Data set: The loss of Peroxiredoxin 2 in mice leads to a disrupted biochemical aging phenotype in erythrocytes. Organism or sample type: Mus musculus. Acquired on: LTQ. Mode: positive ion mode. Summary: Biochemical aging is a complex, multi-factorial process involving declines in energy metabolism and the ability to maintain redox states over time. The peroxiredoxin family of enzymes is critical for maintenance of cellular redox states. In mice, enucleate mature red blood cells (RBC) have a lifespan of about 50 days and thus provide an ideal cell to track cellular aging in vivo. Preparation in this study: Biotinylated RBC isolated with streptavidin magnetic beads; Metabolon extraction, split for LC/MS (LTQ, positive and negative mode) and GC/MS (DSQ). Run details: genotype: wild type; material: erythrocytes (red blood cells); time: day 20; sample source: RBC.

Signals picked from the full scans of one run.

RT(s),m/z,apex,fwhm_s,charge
363,913.5,9.2e3,4,-
364,129.1,3.7e4,8,-
364,701.3,2.3e4,5,-
364,823.7,2.0e4,8,-
364,444.3,1.6e4,2,-
364,729.2,1.5e4,4,-
364,894.2,1.4e4,7,-
364,134.2,1.4e4,2,-
364,437.3,1.4e4,3,-
364,449.4,1.3e4,3,-
364,523.0,1.3e4,3,-
364,703.0,1.2e4,2,-
364,695.8,1.2e4,5,-
364,678.0,1.2e4,4,-
364,851.7,1.1e4,4,-
364,130.2,4.4e4,6,1
364,160.4,3.9e4,4,-
364,382.3,3.5e4,4,-
364,825.7,3.4e4,3,-
364,148.3,2.7e4,2,-
364,877.6,1.7e4,6,-
364,860.6,1.6e4,7,-
364,883.3,1.5e4,9,-
364,616.2,1.4e4,2,-
364,327.3,1.4e4,4,-
364,640.7,1.4e4,3,-
364,716.3,1.1e4,2,-
364,514.3,1.0e4,6,-
364,622.5,9.9e3,2,-
364,883.9,8.8e3,5,-
364,138.1,8.0e3,4,-
365,752.3,5.1e4,5,1
365,406.5,2.5e4,3,-
365,852.5,2.1e4,2,-
365,320.2,2.1e4,6,-
365,664.3,1.6e4,10,-
365,798.2,1.6e4,3,-
365,983.7,1.6e4,3,-
365,328.2,1.5e4,4,-
365,479.2,1.3e4,5,-
